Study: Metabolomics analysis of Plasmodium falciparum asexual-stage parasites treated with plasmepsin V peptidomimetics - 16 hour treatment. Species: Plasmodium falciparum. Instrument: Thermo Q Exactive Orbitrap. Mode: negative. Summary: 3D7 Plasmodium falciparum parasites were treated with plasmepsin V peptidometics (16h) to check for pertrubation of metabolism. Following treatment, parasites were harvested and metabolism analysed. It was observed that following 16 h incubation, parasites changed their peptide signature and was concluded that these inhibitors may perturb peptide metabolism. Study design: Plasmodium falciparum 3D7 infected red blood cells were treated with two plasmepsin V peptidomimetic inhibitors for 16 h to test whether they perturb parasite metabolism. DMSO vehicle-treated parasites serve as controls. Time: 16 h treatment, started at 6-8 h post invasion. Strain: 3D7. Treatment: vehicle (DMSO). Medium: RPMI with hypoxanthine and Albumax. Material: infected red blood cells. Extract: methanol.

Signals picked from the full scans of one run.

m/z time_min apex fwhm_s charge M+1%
866.719 2.44 1.0e5 11 - -
122.978 2.44 8.6e4 10 - -
122.985 2.44 8.1e4 10 - -
760.097 2.44 6.9e4 7 - -
188.911 2.46 1.3e5 12 - -
188.972 2.46 1.2e5 10 - -
228.894 2.46 1.0e5 13 - -
122.953 2.46 8.4e4 13 - -
168.962 2.46 8.1e4 6 - -
100.975 2.46 7.8e4 11 - -
100.998 2.46 7.3e4 10 - -
206.970 2.47 7.0e4 6 - -
694.808 2.49 8.6e4 8 - -
188.957 2.51 1.9e5 198 - -
495.842 2.51 9.7e4 42 - -
630.834 2.51 8.7e4 24 - -
100.992 2.51 7.9e4 5 - -
842.765 2.51 5.9e4 19 - -
736.799 2.52 1.1e5 14 - -
547.828 2.52 6.0e4 19 - -
420.878 2.54 1.1e5 11 - -
939.706 2.54 8.2e4 28 - -
641.825 2.54 7.7e4 13 - -
112.986 2.54 7.5e4 9 - -
212.075 2.54 7.3e4 10 - -
515.850 2.55 1.3e5 17 - -
524.868 2.55 1.0e5 13 - -
504.860 2.55 7.2e4 13 - -
193.123 2.55 5.9e4 15 - -
789.785 2.55 5.8e4 10 - -
303.909 2.57 1.3e5 9 - -
325.904 2.57 7.3e4 23 - -
724.776 2.57 6.0e4 3 - -
508.836 2.59 9.2e4 9 - -
1085.309 2.59 8.6e4 24 - -
1056.655 2.59 8.4e4 14 - -
1089.636 2.59 7.5e4 12 - -
1071.977 2.59 7.0e4 11 - -
100.979 2.60 8.2e4 11 - -
557.842 2.60 7.8e4 18 - -
738.113 2.60 7.6e4 18 - -
122.958 2.62 1.1e5 16 - -
864.727 2.62 1.0e5 12 - -
723.458 2.62 7.9e4 7 - -
474.314 2.63 8.7e4 15 - -
560.317 2.63 8.4e4 8 - -
102.990 2.65 1.1e5 21 - -
294.869 2.65 8.0e4 12 - -
599.833 2.65 7.3e4 18 - -
838.395 2.65 6.5e4 7 - -
357.907 2.65 6.3e4 12 - -
961.693 2.65 5.9e4 15 - -
580.316 2.67 1.0e5 6 - -
944.023 2.67 9.3e4 14 - -
1116.642 2.67 8.0e4 9 - -
833.745 2.68 9.3e4 11 - -
762.485 2.68 8.4e4 6 - -
100.978 2.68 7.8e4 7 - -
236.105 2.68 6.1e4 4 - -
749.764 2.70 1.7e5 22 - -
188.912 2.70 1.0e5 8 - -
228.974 2.70 8.9e4 6 - -
125.900 2.70 8.6e4 9 - -
739.762 2.70 8.5e4 11 - -
661.451 2.70 6.6e4 8 - -
683.819 2.71 6.5e4 14 - -
526.832 2.73 2.1e5 53 - -
895.369 2.73 1.4e5 4 - -
648.119 2.73 8.3e4 11 - -
682.124 2.73 6.1e4 7 - -
747.791 2.75 1.1e5 5 - -
825.061 2.75 9.7e4 11 - -
228.913 2.75 8.8e4 6 - -
992.688 2.75 7.5e4 6 - -
730.786 2.75 7.2e4 11 - -
758.776 2.76 1.2e5 6 - -
860.050 2.76 1.2e5 15 - -
221.155 2.76 6.8e4 27 - -
919.700 2.76 6.6e4 5 - -
188.969 2.78 1.6e5 5 - -
228.970 2.78 1.1e5 4 - -
188.916 2.78 8.6e4 9 - -
719.095 2.78 6.1e4 7 - -
754.419 2.79 9.7e4 12 - -
312.011 2.79 9.3e4 6 - -
984.176 2.79 8.4e4 10 - -
91.022 2.79 6.6e4 8 - -
732.760 2.79 6.3e4 9 - -
652.814 2.81 9.7e4 11 - -
928.725 2.81 7.4e4 11 - -
142.982 2.83 7.0e4 6 - -
1037.658 2.83 6.9e4 12 - -
122.975 2.83 6.7e4 7 - -
122.977 2.84 8.6e4 13 - -
250.036 2.84 7.1e4 6 - -
666.281 2.86 1.3e5 36 - -
495.841 2.86 1.3e5 10 - -
813.736 2.86 1.3e5 19 - -
663.808 2.86 1.2e5 4 - -
944.022 2.86 1.0e5 8 - -
